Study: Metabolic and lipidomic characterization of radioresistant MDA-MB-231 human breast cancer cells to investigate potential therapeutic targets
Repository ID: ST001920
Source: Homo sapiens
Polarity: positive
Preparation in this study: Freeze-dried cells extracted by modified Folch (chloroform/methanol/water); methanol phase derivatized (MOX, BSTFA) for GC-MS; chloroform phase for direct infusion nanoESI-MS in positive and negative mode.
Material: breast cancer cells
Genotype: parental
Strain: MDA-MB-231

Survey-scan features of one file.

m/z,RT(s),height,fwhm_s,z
734.6,5,2.6e4,2,-
785.2,5,1.9e4,1,-
734.1,5,1.8e4,2,-
1041.7,5,1.7e4,4,-
616.9,5,1.6e4,4,-
596.2,5,1.5e4,4,-
624.7,5,2.6e4,1,-
563.5,5,1.5e4,2,-
625.1,5,2.1e4,8,-
780.5,5,1.7e4,5,-
766.4,5,1.5e4,2,-
748.4,6,2.0e4,5,-
703.7,6,1.6e4,3,-
668.1,6,1.6e4,5,-
640.2,6,1.5e4,1,-
577.4,6,1.5e4,4,-
943.9,6,1.5e4,5,-
1168.5,6,2.1e4,3,-
1035.9,6,1.9e4,3,-
806.4,6,1.8e4,6,1
687.1,6,1.8e4,6,-
986.5,6,1.7e4,2,-
750.3,6,1.6e4,2,-
758.2,6,2.7e4,3,-
826.0,6,1.9e4,3,-
834.2,6,1.5e4,2,-
676.8,6,1.5e4,5,-
721.3,6,2.2e4,4,-
1034.2,6,1.7e4,4,-
1015.1,6,1.7e4,4,-
794.7,6,1.4e4,2,-
748.6,6,3.0e4,5,-
578.5,6,2.8e4,10,-
790.6,6,2.1e4,6,-
684.0,6,2.0e4,12,1
1169.5,6,1.8e4,1,-
811.4,6,1.7e4,5,-
835.9,6,1.6e4,1,-
628.5,6,1.5e4,1,-
770.5,6,1.4e4,5,-
615.2,6,2.1e4,2,-
768.3,6,2.0e4,1,-
562.8,6,1.9e4,5,-
685.1,6,1.7e4,9,-
628.0,6,1.7e4,7,-
629.1,6,1.6e4,1,-
643.2,6,1.6e4,2,-
843.7,6,1.5e4,4,-
612.1,6,2.3e4,7,-
1155.9,6,1.9e4,2,-
606.6,6,1.7e4,6,-
1056.4,6,1.6e4,2,-
782.1,6,1.4e4,1,-
1035.6,6,2.2e4,3,-
537.4,6,1.8e4,1,-
814.2,6,1.7e4,4,-
1015.5,6,1.6e4,2,-
795.4,6,1.5e4,5,-
566.5,6,1.5e4,1,-
1047.6,6,1.5e4,1,-
579.8,7,1.9e4,9,-
577.0,7,1.8e4,4,-
613.0,7,2.6e4,3,-
814.6,7,2.2e4,6,-
564.3,7,1.7e4,5,-
600.6,7,1.5e4,2,-
745.7,7,1.5e4,1,-
826.8,7,1.5e4,4,-
1071.8,7,1.5e4,2,-
609.2,7,2.4e4,2,-
719.7,7,2.2e4,1,-
747.4,7,2.1e4,8,-
747.5,7,2.0e4,10,-
784.1,7,2.0e4,4,-
622.5,7,1.7e4,11,-
1072.0,7,1.5e4,1,-
626.9,7,2.1e4,11,-
814.3,7,2.1e4,4,-
815.9,7,1.9e4,3,-
824.4,7,1.9e4,10,-
1037.6,7,1.8e4,7,1
642.5,7,1.6e4,5,-
797.4,7,1.6e4,4,-
706.2,7,1.5e4,3,-
895.6,7,2.1e4,12,1
811.4,7,2.1e4,7,-
641.3,7,2.0e4,4,1
797.9,7,2.0e4,9,-
944.2,7,1.5e4,5,-
508.6,7,2.3e4,5,-
836.3,7,2.0e4,9,-
623.2,7,1.9e4,2,-
626.0,7,1.7e4,5,-
706.5,7,2.6e4,6,-
824.8,7,2.3e4,10,-
585.1,7,2.3e4,6,1
822.1,7,2.1e4,9,-
531.8,7,1.9e4,2,-
595.7,7,1.9e4,8,-
1055.5,7,1.6e4,6,-
